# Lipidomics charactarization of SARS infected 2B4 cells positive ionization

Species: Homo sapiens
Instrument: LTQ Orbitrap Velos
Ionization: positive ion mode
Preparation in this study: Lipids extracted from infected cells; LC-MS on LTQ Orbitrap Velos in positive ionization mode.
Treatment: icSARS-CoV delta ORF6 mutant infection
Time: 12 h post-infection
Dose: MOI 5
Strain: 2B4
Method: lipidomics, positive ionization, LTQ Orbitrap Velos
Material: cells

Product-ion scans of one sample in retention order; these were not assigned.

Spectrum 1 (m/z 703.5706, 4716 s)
184.0246 (int. 999)
185.0314 (int. 21)
339.3315 (int. 32)
340.4186 (int. 22)
364.3074 (int. 143)
365.3356 (int. 91)
463.2959 (int. 12)
503.3673 (int. 25)
569.5975 (int. 13)
605.5533 (int. 16)
651.5417 (int. 11)
685.6826 (int. 186)
686.6625 (int. 11)
695.5748 (int. 13)

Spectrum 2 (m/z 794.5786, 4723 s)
184.0463 (int. 530)
459.4017 (int. 115)
495.5922 (int. 157)
509.5286 (int. 102)
521.4687 (int. 494)
523.5279 (int. 856)
535.6307 (int. 181)
537.7172 (int. 104)
549.5799 (int. 519)
577.7031 (int. 92)
622.5325 (int. 96)
653.5964 (int. 999)
735.6593 (int. 399)
777.6748 (int. 143)

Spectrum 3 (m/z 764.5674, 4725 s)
184.0820 (int. 308)
185.0331 (int. 102)
378.3634 (int. 236)
493.4317 (int. 449)
519.5739 (int. 81)
521.4177 (int. 116)
567.8548 (int. 106)
579.6047 (int. 202)
605.6679 (int. 76)
623.5842 (int. 999)
705.5718 (int. 75)
721.5878 (int. 100)
746.4508 (int. 159)
747.6280 (int. 198)

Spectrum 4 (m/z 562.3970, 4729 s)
147.0766 (int. 98)
279.2057 (int. 125)
311.3415 (int. 128)
329.3439 (int. 92)
355.7824 (int. 203)
363.4090 (int. 83)
426.5009 (int. 114)
459.2655 (int. 116)
475.3950 (int. 162)
502.3085 (int. 89)
510.9140 (int. 112)
544.4618 (int. 999)
545.4921 (int. 594)
547.8702 (int. 93)

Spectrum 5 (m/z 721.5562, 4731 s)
184.0406 (int. 609)
185.0402 (int. 115)
269.1382 (int. 37)
469.2877 (int. 138)
580.8046 (int. 88)
595.3494 (int. 999)
596.4041 (int. 126)
597.6077 (int. 96)
606.4426 (int. 659)
661.4722 (int. 252)
692.1210 (int. 40)
694.1298 (int. 40)
703.4069 (int. 73)
704.5415 (int. 129)

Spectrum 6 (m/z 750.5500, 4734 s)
184.0886 (int. 42)
359.3005 (int. 52)
361.3228 (int. 170)
364.2518 (int. 999)
365.2776 (int. 62)
386.3007 (int. 44)
387.3218 (int. 403)
390.2460 (int. 906)
392.3243 (int. 226)
510.4430 (int. 48)
609.5688 (int. 200)
626.6076 (int. 32)
707.6738 (int. 27)
732.5435 (int. 277)

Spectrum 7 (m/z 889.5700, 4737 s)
282.9855 (int. 295)
505.2964 (int. 249)
588.5704 (int. 99)
603.5280 (int. 194)
604.6620 (int. 128)
605.6494 (int. 131)
607.6574 (int. 202)
618.6693 (int. 85)
627.6237 (int. 115)
628.5591 (int. 192)
629.5922 (int. 999)
758.5757 (int. 231)
871.5877 (int. 438)
872.8600 (int. 240)

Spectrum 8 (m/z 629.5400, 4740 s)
145.1337 (int. 26)
189.1991 (int. 33)
267.2170 (int. 49)
270.2811 (int. 25)
271.2265 (int. 76)
289.2679 (int. 74)
327.2272 (int. 35)
341.2974 (int. 999)
342.2957 (int. 404)
343.2744 (int. 230)
345.2500 (int. 242)
346.2050 (int. 27)
611.5046 (int. 40)
612.5734 (int. 28)

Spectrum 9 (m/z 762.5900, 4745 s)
183.9956 (int. 999)
184.9809 (int. 160)
186.0648 (int. 91)
378.3195 (int. 59)
385.2828 (int. 30)
404.4758 (int. 11)
563.5483 (int. 13)
577.5806 (int. 186)
621.5934 (int. 33)
695.1172 (int. 11)
703.4916 (int. 11)
719.5648 (int. 23)
744.6329 (int. 66)
745.6461 (int. 21)

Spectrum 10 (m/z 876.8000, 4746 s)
549.5709 (int. 17)
575.5479 (int. 103)
576.5893 (int. 25)
577.5266 (int. 999)
578.6130 (int. 19)
579.6594 (int. 36)
603.5511 (int. 448)
604.5314 (int. 11)
605.5775 (int. 82)
791.6836 (int. 14)
859.8301 (int. 160)

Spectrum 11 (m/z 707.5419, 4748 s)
184.0655 (int. 999)
185.0532 (int. 132)
266.3265 (int. 32)
451.5402 (int. 38)
469.3534 (int. 54)
581.2151 (int. 262)
583.5784 (int. 37)
592.3347 (int. 67)
611.0146 (int. 34)
633.4854 (int. 31)
647.5907 (int. 33)
676.1469 (int. 35)
689.6537 (int. 73)
690.7336 (int. 45)

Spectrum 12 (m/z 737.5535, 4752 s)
155.0271 (int. 118)
175.1802 (int. 80)
263.2890 (int. 999)
283.2786 (int. 134)
475.3140 (int. 224)
520.4728 (int. 164)
591.6454 (int. 211)
603.3482 (int. 80)
613.5970 (int. 95)
663.4803 (int. 985)
677.6897 (int. 109)
678.3265 (int. 108)
703.0150 (int. 88)
719.8044 (int. 444)

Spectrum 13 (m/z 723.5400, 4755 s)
249.2179 (int. 100)
360.4092 (int. 117)
364.3294 (int. 188)
365.3294 (int. 155)
577.4885 (int. 75)
597.5703 (int. 119)
599.6227 (int. 999)
600.8100 (int. 90)
625.7358 (int. 106)
664.5543 (int. 254)
685.4163 (int. 92)
687.8974 (int. 66)
705.7004 (int. 88)
706.5688 (int. 293)

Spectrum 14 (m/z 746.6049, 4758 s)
164.0586 (int. 14)
184.0115 (int. 964)
337.3598 (int. 14)
386.2866 (int. 18)
433.3134 (int. 19)
434.8418 (int. 19)
605.5739 (int. 999)
607.0856 (int. 15)
622.5605 (int. 34)
649.5732 (int. 22)
703.5722 (int. 213)
704.5485 (int. 32)
728.8085 (int. 42)
729.6361 (int. 41)

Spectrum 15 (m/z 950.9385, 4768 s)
303.0247 (int. 169)
551.6798 (int. 154)
579.8563 (int. 93)
605.6126 (int. 883)
650.4618 (int. 115)
651.6392 (int. 281)
663.6403 (int. 134)
677.5892 (int. 257)
691.6143 (int. 139)
711.4686 (int. 133)
805.2028 (int. 124)
819.5009 (int. 97)
865.5722 (int. 160)
933.8418 (int. 999)

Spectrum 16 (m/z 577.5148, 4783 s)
135.0246 (int. 22)
137.1151 (int. 35)
149.1206 (int. 29)
165.1184 (int. 26)
237.2073 (int. 28)
239.1956 (int. 183)
247.1987 (int. 57)
265.1967 (int. 320)
266.1310 (int. 26)
321.2527 (int. 90)
503.5565 (int. 65)
559.5742 (int. 23)
569.0808 (int. 52)
577.5091 (int. 999)

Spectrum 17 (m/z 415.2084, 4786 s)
91.1131 (int. 30)
109.0822 (int. 19)
117.1260 (int. 20)
119.0358 (int. 999)
127.0242 (int. 86)
132.9913 (int. 56)
144.9217 (int. 14)
151.1404 (int. 21)
247.1611 (int. 30)
259.0926 (int. 13)
277.0862 (int. 110)
279.0750 (int. 35)
295.0816 (int. 265)
397.3694 (int. 17)

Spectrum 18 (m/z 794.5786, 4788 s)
184.0016 (int. 536)
459.3029 (int. 82)
495.5323 (int. 258)
521.5227 (int. 415)
523.4631 (int. 999)
535.5032 (int. 150)
537.5502 (int. 92)
549.4767 (int. 385)
551.4349 (int. 144)
653.5869 (int. 682)
735.5256 (int. 295)
776.6833 (int. 106)
777.5825 (int. 132)
794.5696 (int. 237)

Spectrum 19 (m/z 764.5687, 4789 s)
184.1006 (int. 270)
184.9992 (int. 141)
378.1489 (int. 328)
387.3277 (int. 160)
404.3703 (int. 121)
476.4045 (int. 144)
493.5231 (int. 344)
521.4926 (int. 570)
563.4849 (int. 140)
623.4874 (int. 999)
624.4720 (int. 113)
705.6767 (int. 307)
721.7574 (int. 177)
746.8239 (int. 170)

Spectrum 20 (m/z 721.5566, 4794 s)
184.0764 (int. 999)
185.0539 (int. 300)
283.2572 (int. 88)
493.3390 (int. 68)
580.6547 (int. 185)
595.4215 (int. 953)
596.5427 (int. 135)
597.5320 (int. 339)
606.4260 (int. 624)
659.5294 (int. 62)
661.6675 (int. 369)
686.6180 (int. 79)
703.8283 (int. 262)
704.5848 (int. 341)

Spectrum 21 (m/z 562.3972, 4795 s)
227.2475 (int. 178)
256.2400 (int. 175)
280.3447 (int. 462)
291.2327 (int. 311)
341.3286 (int. 254)
390.9695 (int. 255)
467.3375 (int. 269)
502.5456 (int. 352)
526.6648 (int. 297)
527.4446 (int. 216)
544.4332 (int. 999)
545.4247 (int. 644)
549.1805 (int. 203)
554.0003 (int. 303)

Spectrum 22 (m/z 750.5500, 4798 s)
184.1816 (int. 47)
340.0927 (int. 23)
359.2613 (int. 100)
361.3471 (int. 192)
364.2239 (int. 999)
365.2680 (int. 48)
387.2781 (int. 412)
390.2614 (int. 754)
392.3022 (int. 247)
609.5676 (int. 175)
663.4681 (int. 76)
707.6794 (int. 44)
732.6422 (int. 349)
733.7678 (int. 65)

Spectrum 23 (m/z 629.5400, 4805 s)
163.1341 (int. 31)
173.1451 (int. 29)
175.1385 (int. 39)
205.1479 (int. 27)
267.2268 (int. 38)
271.2274 (int. 93)
289.2296 (int. 77)
327.2652 (int. 33)
341.2757 (int. 999)
342.2702 (int. 380)
343.3608 (int. 248)
345.2305 (int. 259)
346.2750 (int. 42)
612.3196 (int. 35)

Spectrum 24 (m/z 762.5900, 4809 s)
184.0004 (int. 999)
185.0821 (int. 196)
186.1013 (int. 113)
378.3774 (int. 42)
481.3403 (int. 21)
520.4850 (int. 14)
577.5985 (int. 185)
621.5748 (int. 41)
663.5754 (int. 17)
682.9046 (int. 14)
718.5249 (int. 18)
719.5273 (int. 20)
744.6685 (int. 95)
745.7221 (int. 20)

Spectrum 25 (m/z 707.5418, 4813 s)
166.0723 (int. 35)
184.0418 (int. 999)
185.0779 (int. 212)
561.5305 (int. 31)
575.5302 (int. 34)
581.5329 (int. 125)
592.5352 (int. 138)
595.3810 (int. 57)
609.8146 (int. 42)
622.4086 (int. 29)
647.5029 (int. 42)
651.5072 (int. 26)
689.8503 (int. 62)
690.8041 (int. 31)

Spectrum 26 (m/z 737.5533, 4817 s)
262.3079 (int. 83)
263.2823 (int. 999)
378.4315 (int. 77)
379.2172 (int. 79)
475.4762 (int. 178)
527.5387 (int. 90)
601.5334 (int. 120)
613.5500 (int. 117)
617.7676 (int. 60)
663.4312 (int. 110)
677.6462 (int. 180)
701.7953 (int. 128)
719.6680 (int. 392)
720.7331 (int. 165)

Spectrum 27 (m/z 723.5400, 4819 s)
249.1987 (int. 122)
357.7059 (int. 64)
362.1938 (int. 48)
364.3522 (int. 58)
365.1046 (int. 131)
597.4299 (int. 122)
599.5291 (int. 999)
600.4749 (int. 62)
608.4113 (int. 60)
625.6283 (int. 60)
664.5106 (int. 212)
680.4630 (int. 48)
705.7819 (int. 68)
706.6350 (int. 226)

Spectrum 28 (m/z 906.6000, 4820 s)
311.3779 (int. 105)
577.5896 (int. 302)
604.4265 (int. 175)
605.6937 (int. 999)
606.6849 (int. 650)
607.6701 (int. 542)
646.5716 (int. 476)
647.7369 (int. 103)
650.6809 (int. 103)
747.6318 (int. 166)
821.6063 (int. 659)
850.6057 (int. 104)
888.6027 (int. 349)
889.8505 (int. 336)

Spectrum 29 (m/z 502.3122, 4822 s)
264.3123 (int. 97)
361.2769 (int. 156)
377.3489 (int. 69)
404.4336 (int. 63)
415.3145 (int. 78)
442.3502 (int. 36)
445.3104 (int. 61)
446.4481 (int. 44)
457.5209 (int. 37)
474.3727 (int. 40)
479.8994 (int. 48)
484.7198 (int. 130)
485.3828 (int. 999)
493.4734 (int. 48)

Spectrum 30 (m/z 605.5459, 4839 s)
135.1305 (int. 61)
137.1607 (int. 47)
149.0394 (int. 63)
247.2061 (int. 203)
249.2430 (int. 66)
265.3016 (int. 999)
266.2403 (int. 128)
267.2238 (int. 356)
321.2562 (int. 275)
322.2680 (int. 52)
341.4238 (int. 74)
531.5233 (int. 143)
549.5407 (int. 66)
587.4634 (int. 73)

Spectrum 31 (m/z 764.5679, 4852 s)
184.0026 (int. 241)
378.3339 (int. 251)
387.3485 (int. 141)
493.4671 (int. 243)
521.5347 (int. 198)
575.6249 (int. 67)
579.6464 (int. 198)
603.6396 (int. 90)
623.5858 (int. 999)
705.5911 (int. 74)
721.5779 (int. 103)
746.5356 (int. 128)
747.6263 (int. 114)
764.5598 (int. 128)

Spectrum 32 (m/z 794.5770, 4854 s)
184.0269 (int. 634)
457.3055 (int. 127)
509.5710 (int. 155)
521.5323 (int. 400)
523.5244 (int. 999)
535.6454 (int. 222)
537.4001 (int. 205)
549.5582 (int. 562)
551.4609 (int. 98)
653.5702 (int. 979)
735.6412 (int. 510)
736.4971 (int. 171)
776.4250 (int. 139)
777.6829 (int. 299)

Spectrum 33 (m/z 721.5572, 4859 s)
183.9845 (int. 999)
185.0697 (int. 222)
186.0914 (int. 70)
469.2665 (int. 99)
575.5988 (int. 79)
595.4423 (int. 930)
596.4659 (int. 108)
597.4479 (int. 336)
605.7090 (int. 92)
606.5110 (int. 573)
637.2535 (int. 79)
661.5827 (int. 369)
703.7984 (int. 192)
704.5039 (int. 275)

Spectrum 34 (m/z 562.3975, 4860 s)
224.0304 (int. 111)
279.2706 (int. 168)
288.3274 (int. 118)
370.9779 (int. 248)
372.3100 (int. 107)
475.3061 (int. 185)
478.4288 (int. 120)
502.3280 (int. 467)
516.2624 (int. 144)
526.3729 (int. 136)
527.3654 (int. 259)
540.0900 (int. 108)
544.5529 (int. 999)
545.4432 (int. 695)

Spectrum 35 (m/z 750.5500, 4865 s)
266.3246 (int. 51)
359.3001 (int. 58)
361.3596 (int. 175)
364.2463 (int. 999)
365.3176 (int. 70)
387.3235 (int. 629)
388.1618 (int. 39)
390.2880 (int. 992)
392.2833 (int. 308)
609.5861 (int. 152)
626.7473 (int. 50)
707.2159 (int. 47)
732.5838 (int. 378)
733.3546 (int. 39)

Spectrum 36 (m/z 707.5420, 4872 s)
184.0091 (int. 999)
185.0667 (int. 193)
186.1976 (int. 90)
561.5818 (int. 99)
566.7031 (int. 75)
580.4492 (int. 132)
581.4572 (int. 64)
583.3530 (int. 82)
592.4177 (int. 114)
606.4243 (int. 59)
609.6482 (int. 113)
647.5069 (int. 72)
689.5374 (int. 152)
690.4310 (int. 141)

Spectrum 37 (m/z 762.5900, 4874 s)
184.0225 (int. 999)
185.0441 (int. 211)
186.0043 (int. 66)
378.3818 (int. 31)
505.4863 (int. 25)
577.5677 (int. 283)
605.6171 (int. 31)
621.5604 (int. 40)
631.2619 (int. 18)
719.4069 (int. 44)
720.5507 (int. 23)
734.8971 (int. 19)
744.6657 (int. 71)
745.7935 (int. 47)

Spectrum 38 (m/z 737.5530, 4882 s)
263.2158 (int. 999)
379.2893 (int. 156)
475.4211 (int. 184)
519.4374 (int. 134)
591.7314 (int. 180)
594.5390 (int. 160)
613.6830 (int. 165)
623.5624 (int. 239)
625.4963 (int. 262)
663.6450 (int. 432)
678.4721 (int. 129)
719.7138 (int. 181)
728.8906 (int. 224)
731.4250 (int. 268)

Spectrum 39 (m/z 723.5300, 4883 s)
249.2189 (int. 136)
363.2419 (int. 139)
364.2237 (int. 216)
365.3372 (int. 188)
415.9155 (int. 178)
592.6823 (int. 93)
594.8950 (int. 131)
599.6416 (int. 999)
604.6011 (int. 171)
607.7243 (int. 89)
608.4515 (int. 123)
625.8120 (int. 230)
664.5205 (int. 447)
706.5117 (int. 233)

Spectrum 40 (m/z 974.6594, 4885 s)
302.9594 (int. 418)
313.2480 (int. 297)
625.6545 (int. 297)
627.6444 (int. 999)
655.7855 (int. 620)
671.6335 (int. 362)
673.5778 (int. 357)
675.7792 (int. 411)
804.5228 (int. 412)
838.7697 (int. 522)
843.5745 (int. 371)
956.0576 (int. 554)
956.7555 (int. 590)
957.6288 (int. 418)

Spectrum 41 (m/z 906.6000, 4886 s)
579.6332 (int. 123)
604.5564 (int. 115)
605.6006 (int. 999)
606.6031 (int. 196)
607.6125 (int. 487)
626.8138 (int. 87)
633.7305 (int. 134)
646.5465 (int. 201)
664.7825 (int. 163)
770.5870 (int. 96)
794.5016 (int. 89)
821.6650 (int. 390)
888.7178 (int. 99)
889.8679 (int. 217)

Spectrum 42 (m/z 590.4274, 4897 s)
283.0762 (int. 23)
307.2721 (int. 28)
308.3166 (int. 25)
475.2551 (int. 25)
477.4251 (int. 32)
484.2753 (int. 33)
529.9288 (int. 34)
531.5174 (int. 30)
554.7146 (int. 29)
555.5137 (int. 25)
572.5926 (int. 96)
573.4363 (int. 999)
574.2218 (int. 39)
581.9429 (int. 31)

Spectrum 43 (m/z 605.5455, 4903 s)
135.0914 (int. 104)
149.0818 (int. 57)
151.1459 (int. 68)
165.1717 (int. 96)
247.2434 (int. 269)
249.2650 (int. 57)
265.1747 (int. 999)
266.2571 (int. 128)
267.2160 (int. 493)
321.2667 (int. 278)
323.3255 (int. 52)
341.3623 (int. 118)
531.6130 (int. 155)
549.4940 (int. 114)

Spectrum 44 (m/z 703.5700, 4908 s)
184.0086 (int. 999)
185.1633 (int. 17)
258.3255 (int. 30)
340.2756 (int. 32)
364.3557 (int. 81)
365.3503 (int. 186)
385.3945 (int. 25)
390.3996 (int. 28)
509.9622 (int. 23)
562.5704 (int. 17)
626.5630 (int. 17)
685.5812 (int. 258)
686.5009 (int. 45)
695.2950 (int. 52)

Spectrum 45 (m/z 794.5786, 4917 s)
184.1115 (int. 434)
457.2365 (int. 144)
459.3185 (int. 133)
495.5577 (int. 239)
521.5787 (int. 549)
523.5146 (int. 999)
535.6608 (int. 178)
537.4805 (int. 140)
549.5691 (int. 379)
551.6727 (int. 156)
653.5700 (int. 874)
735.7232 (int. 525)
776.5034 (int. 126)
777.6079 (int. 227)

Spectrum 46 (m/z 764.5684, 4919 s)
184.1422 (int. 290)
184.9781 (int. 107)
378.2904 (int. 163)
387.3423 (int. 144)
491.5607 (int. 91)
493.4805 (int. 184)
521.5270 (int. 166)
523.5001 (int. 65)
579.5867 (int. 171)
623.5726 (int. 999)
705.5035 (int. 157)
746.6620 (int. 294)
747.6978 (int. 107)
764.5699 (int. 204)

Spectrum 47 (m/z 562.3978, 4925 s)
163.1596 (int. 153)
227.1473 (int. 232)
280.2637 (int. 204)
352.2598 (int. 195)
418.6523 (int. 177)
475.3625 (int. 165)
485.3118 (int. 179)
502.1621 (int. 155)
502.8116 (int. 192)
506.7276 (int. 153)
508.5503 (int. 176)
527.4297 (int. 311)
544.4372 (int. 999)
545.5748 (int. 940)

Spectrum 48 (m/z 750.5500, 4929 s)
359.3345 (int. 122)
361.3278 (int. 315)
364.2409 (int. 999)
365.3311 (int. 60)
387.3277 (int. 589)
390.3578 (int. 947)
392.3011 (int. 239)
609.6144 (int. 212)
626.5669 (int. 39)
690.0686 (int. 53)
690.8235 (int. 65)
707.6044 (int. 56)
732.6570 (int. 429)
733.8757 (int. 49)

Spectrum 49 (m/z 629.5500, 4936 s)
175.1200 (int. 28)
189.1420 (int. 26)
203.2331 (int. 36)
205.1391 (int. 28)
267.3020 (int. 40)
271.2340 (int. 98)
289.3219 (int. 71)
341.2656 (int. 999)
342.2711 (int. 433)
343.2763 (int. 245)
345.2216 (int. 266)
346.3003 (int. 34)
555.4841 (int. 53)
611.6061 (int. 42)

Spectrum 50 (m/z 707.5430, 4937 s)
184.0333 (int. 999)
185.0612 (int. 176)
186.1107 (int. 32)
213.1617 (int. 27)
339.3557 (int. 53)
414.3508 (int. 31)
439.4219 (int. 32)
563.5735 (int. 34)
564.2773 (int. 38)
581.4587 (int. 147)
582.4300 (int. 49)
592.4564 (int. 228)
661.6190 (int. 39)
689.5504 (int. 34)

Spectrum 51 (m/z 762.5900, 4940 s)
183.9816 (int. 999)
184.9925 (int. 252)
186.0318 (int. 112)
309.0672 (int. 33)
385.2626 (int. 35)
411.2236 (int. 31)
476.3441 (int. 30)
480.4364 (int. 40)
577.5142 (int. 252)
621.6015 (int. 132)
626.7602 (int. 39)
703.5652 (int. 45)
719.5214 (int. 55)
745.3809 (int. 91)

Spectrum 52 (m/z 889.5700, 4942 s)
282.9956 (int. 364)
343.3467 (int. 120)
487.3705 (int. 120)
505.3020 (int. 267)
589.6592 (int. 174)
607.6908 (int. 173)
627.5743 (int. 232)
629.6849 (int. 999)
633.6057 (int. 130)
758.6663 (int. 895)
802.6978 (int. 133)
804.6345 (int. 144)
871.4791 (int. 253)
872.7633 (int. 327)

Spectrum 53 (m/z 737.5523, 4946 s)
185.1381 (int. 90)
263.1929 (int. 999)
399.2179 (int. 115)
400.1843 (int. 91)
491.4708 (int. 80)
519.3009 (int. 131)
601.6902 (int. 170)
613.8115 (int. 138)
625.6866 (int. 81)
647.7435 (int. 79)
663.5004 (int. 465)
664.5662 (int. 85)
665.4492 (int. 85)
719.6281 (int. 433)

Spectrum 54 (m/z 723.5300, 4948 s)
347.2226 (int. 68)
364.2913 (int. 207)
365.3226 (int. 133)
549.3588 (int. 71)
597.4655 (int. 83)
599.5597 (int. 999)
600.5813 (int. 104)
608.5284 (int. 115)
611.6055 (int. 170)
625.8129 (int. 182)
629.1293 (int. 80)
664.4935 (int. 320)
705.5619 (int. 233)
706.5256 (int. 253)

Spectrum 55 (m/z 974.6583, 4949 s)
439.3657 (int. 317)
563.6822 (int. 233)
627.5530 (int. 652)
629.6465 (int. 999)
641.5205 (int. 435)
650.8914 (int. 475)
676.1865 (int. 254)
793.5701 (int. 274)
826.9281 (int. 271)
838.7971 (int. 253)
843.6844 (int. 325)
889.7708 (int. 499)
899.1323 (int. 577)
957.8580 (int. 786)

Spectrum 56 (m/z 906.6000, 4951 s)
286.9366 (int. 156)
577.6031 (int. 205)
579.6091 (int. 404)
604.5875 (int. 131)
605.6370 (int. 543)
606.6199 (int. 188)
607.6122 (int. 215)
633.4546 (int. 192)
635.6171 (int. 217)
646.6443 (int. 365)
648.5653 (int. 147)
821.6221 (int. 999)
888.9777 (int. 132)
889.7566 (int. 157)

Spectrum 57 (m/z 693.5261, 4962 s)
184.0545 (int. 999)
309.1299 (int. 545)
327.8698 (int. 437)
357.3319 (int. 318)
385.7895 (int. 316)
442.3393 (int. 317)
511.7735 (int. 429)
517.9622 (int. 378)
586.0497 (int. 485)
633.5452 (int. 339)
674.9338 (int. 480)
675.9106 (int. 627)
676.5757 (int. 541)
685.1277 (int. 449)

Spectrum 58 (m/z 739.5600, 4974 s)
154.9135 (int. 374)
211.0099 (int. 404)
247.1958 (int. 439)
265.2824 (int. 999)
303.2431 (int. 722)
468.1945 (int. 323)
475.2698 (int. 495)
529.7606 (int. 374)
598.5282 (int. 331)
603.5620 (int. 966)
665.6579 (int. 406)
680.6584 (int. 387)
697.5230 (int. 358)
721.5718 (int. 829)

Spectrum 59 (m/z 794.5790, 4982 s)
184.0235 (int. 587)
457.2800 (int. 131)
459.3782 (int. 134)
509.5193 (int. 110)
521.5432 (int. 423)
523.6179 (int. 682)
535.5164 (int. 105)
537.5914 (int. 241)
549.5623 (int. 416)
551.5551 (int. 171)
577.5850 (int. 169)
653.6761 (int. 999)
735.5726 (int. 405)
777.5881 (int. 158)

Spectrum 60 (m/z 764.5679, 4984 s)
184.0853 (int. 284)
378.3664 (int. 480)
387.2588 (int. 111)
493.5678 (int. 314)
521.5867 (int. 89)
550.2896 (int. 64)
603.7155 (int. 88)
619.6042 (int. 75)
623.6445 (int. 999)
705.4913 (int. 302)
721.6083 (int. 78)
722.3989 (int. 103)
728.6008 (int. 63)
746.7549 (int. 217)
